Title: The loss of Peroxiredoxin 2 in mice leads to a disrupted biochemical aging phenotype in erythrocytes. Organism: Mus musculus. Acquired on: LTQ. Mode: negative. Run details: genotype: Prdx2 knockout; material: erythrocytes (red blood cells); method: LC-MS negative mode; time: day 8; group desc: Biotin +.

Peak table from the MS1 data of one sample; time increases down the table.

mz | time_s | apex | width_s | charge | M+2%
253.2 | 256 | 1.0e4 | 2 | - | -
455.6 | 256 | 1.3e3 | 6 | - | -
501.6 | 256 | 1.0e3 | 3 | - | -
264.9 | 257 | 1.7e3 | 4 | - | -
314.5 | 257 | 1.6e3 | 7 | - | -
450.9 | 257 | 1.2e3 | 11 | - | -
344.9 | 257 | 1.1e3 | 12 | - | -
197.1 | 257 | 4.5e3 | 3 | - | -
339.0 | 257 | 2.0e3 | 3 | - | -
417.7 | 257 | 1.7e3 | 3 | - | -
429.2 | 257 | 1.4e3 | 7 | - | -
478.4 | 257 | 1.2e3 | 5 | - | -
323.4 | 257 | 1.0e3 | 4 | - | -
474.9 | 257 | 9.7e2 | 6 | - | -
424.1 | 257 | 9.0e2 | 4 | - | -
371.2 | 258 | 1.5e3 | 5 | - | -
479.4 | 258 | 1.3e3 | 7 | - | -
335.6 | 258 | 1.1e3 | 9 | - | -
454.0 | 258 | 1.0e3 | 7 | - | -
388.1 | 258 | 9.5e2 | 10 | - | -
530.6 | 258 | 9.1e2 | 5 | - | -
398.8 | 258 | 1.8e3 | 5 | 1 | -
242.2 | 258 | 1.3e3 | 3 | - | -
358.9 | 258 | 1.2e3 | 6 | - | -
330.8 | 258 | 1.1e3 | 3 | - | -
327.7 | 258 | 1.1e3 | 6 | - | -
535.7 | 258 | 9.4e2 | 5 | - | -
333.6 | 259 | 2.7e3 | 22 | - | -
387.7 | 259 | 1.8e3 | 3 | - | -
462.5 | 259 | 1.4e3 | 8 | - | -
303.5 | 259 | 1.2e3 | 3 | - | -
413.6 | 259 | 1.2e3 | 3 | - | -
456.7 | 259 | 1.2e3 | 5 | - | -
127.2 | 259 | 4.1e3 | 6 | - | -
326.6 | 259 | 1.9e3 | 10 | - | -
392.3 | 259 | 1.3e3 | 5 | - | -
234.1 | 259 | 1.1e3 | 4 | - | -
458.6 | 259 | 1.1e3 | 5 | - | -
406.7 | 259 | 1.1e3 | 2 | - | -
414.1 | 259 | 1.1e3 | 5 | - | -
